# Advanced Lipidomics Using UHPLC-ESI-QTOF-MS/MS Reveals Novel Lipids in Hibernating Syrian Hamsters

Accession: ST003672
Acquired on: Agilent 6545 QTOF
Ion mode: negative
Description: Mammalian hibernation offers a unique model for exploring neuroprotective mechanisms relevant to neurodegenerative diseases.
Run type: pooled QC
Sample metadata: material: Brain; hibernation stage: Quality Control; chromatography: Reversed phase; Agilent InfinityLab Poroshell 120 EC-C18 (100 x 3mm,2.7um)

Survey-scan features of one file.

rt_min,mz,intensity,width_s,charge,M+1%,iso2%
6.28,916.510,2.2e3,5,1,59,24
6.28,998.512,1.0e3,5,-,-,-
6.30,854.494,2.6e3,10,1,62,-
6.31,952.499,1.0e3,6,2,93,-
6.31,481.425,1.0e3,37,-,-,-
6.32,780.517,1.2e3,5,1,56,-
6.34,783.500,2.0e3,12,-,-,-
6.34,886.482,8.5e2,8,1,53,-
6.34,994.578,8.4e2,7,1,68,-
6.35,904.542,3.7e3,5,1,42,18
6.36,912.574,2.9e3,5,1,53,23
6.36,986.544,1.5e3,4,1,54,18
6.36,117.018,8.6e2,27,-,-,-
6.36,959.522,9.1e2,6,1,46,-
6.37,804.478,1.3e3,11,-,-,-
6.37,877.520,1.2e3,6,-,-,-
6.37,792.517,1.1e3,5,1,53,-
6.37,942.487,9.4e2,7,1,66,-
6.37,102.974,8.8e2,52,-,-,-
6.37,788.540,7.5e2,15,-,-,-
6.39,782.497,4.0e3,12,-,-,-
6.41,779.591,1.6e3,6,1,42,-
6.41,942.988,9.5e2,7,-,-,-
6.41,154.947,8.0e2,49,-,-,-
6.42,132.922,1.1e3,66,-,-,-
6.43,760.492,3.1e3,6,1,48,19
6.43,859.533,1.5e3,7,-,-,-
6.46,1179.736,8.5e2,5,1,94,-
6.47,809.516,2.0e3,7,-,-,-
6.47,699.477,8.6e2,47,-,-,-
6.48,379.357,1.8e3,6,1,30,-
6.48,454.397,1.0e3,31,-,-,-
6.50,771.517,3.5e3,7,1,49,-
6.50,931.494,2.5e3,7,1,64,-
6.50,188.960,7.5e2,15,-,-,-
6.51,453.394,2.6e3,40,-,-,-
6.51,972.496,1.2e3,5,2,75,-
6.51,812.513,1.0e3,5,-,-,-
6.51,892.510,1.8e3,5,1,43,-
6.51,838.558,1.1e3,6,-,-,-
6.51,758.497,1.1e3,24,-,-,-
6.51,551.011,9.8e2,19,-,-,-
6.52,931.996,2.4e3,7,2,69,-
6.53,830.494,1.2e3,16,1,59,-
6.54,811.510,3.3e3,5,-,-,-
6.54,774.509,1.3e3,4,1,41,-
6.56,871.533,4.1e3,5,1,48,15
6.56,659.464,2.6e3,7,1,40,-
6.57,767.497,9.2e2,6,-,-,-
6.58,867.537,9.4e2,6,-,-,-
6.60,848.555,3.8e3,7,1,58,22
6.60,970.552,2.5e3,5,1,43,24
6.60,172.829,1.0e3,40,-,-,-
6.60,885.546,7.5e2,8,1,44,-
6.61,759.496,4.0e3,7,-,-,-
6.61,788.523,1.8e3,5,1,71,20
6.61,625.461,1.4e3,6,1,52,-
6.61,170.832,1.3e3,51,-,-,-
6.61,688.457,8.5e2,4,-,-,-
6.61,1052.556,8.1e2,6,1,67,-
6.61,992.532,9.2e2,6,-,-,-
6.63,803.523,1.5e3,8,1,60,-
6.63,843.537,1.2e3,6,1,62,-
6.66,800.523,1.1e3,7,1,67,-
6.66,875.574,9.5e2,7,-,-,-
6.67,818.493,1.1e3,6,1,59,-
6.68,736.491,4.5e3,6,1,47,13
6.68,874.570,1.9e3,8,-,-,-
6.68,836.523,1.1e3,6,1,58,-
6.68,176.948,1.0e3,141,-,-,-
6.69,551.011,1.2e3,32,-,-,-
6.70,747.496,1.3e3,5,1,49,-
6.71,793.512,2.3e3,7,1,51,32
6.71,791.485,9.1e2,6,1,61,-
6.71,834.562,7.7e2,8,-,-,-
6.71,185.944,7.7e2,31,-,-,-
6.72,773.532,1.8e3,8,1,47,18
6.72,172.956,8.6e2,16,-,-,-
6.72,188.960,8.3e2,18,-,-,-
6.73,228.938,1.7e3,31,-,-,-
6.74,787.510,2.3e3,6,1,30,-
6.74,869.552,2.0e3,6,-,-,-
6.75,814.539,2.4e3,7,1,53,25
6.76,868.509,8.9e2,7,1,69,-
6.76,786.507,4.3e3,7,-,-,-
6.76,870.556,1.2e3,7,1,40,-
6.76,700.527,8.9e2,6,-,-,-
6.78,809.517,5.1e3,7,1,44,16
6.78,820.514,7.8e2,23,-,-,-
6.78,487.399,7.8e2,5,-,-,-
6.79,859.532,1.1e3,8,1,62,-
6.79,438.323,8.2e2,32,-,-,-
6.79,750.506,7.8e2,5,-,-,-
6.80,760.493,1.3e3,7,1,59,-
6.81,824.555,2.8e3,5,1,42,25
6.81,168.971,4.7e3,57,-,-,-
6.82,439.320,1.3e3,34,-,-,-
6.83,146.966,2.0e3,48,-,-,-
6.83,403.357,1.5e3,6,1,39,-
6.83,864.574,1.3e3,7,1,68,23
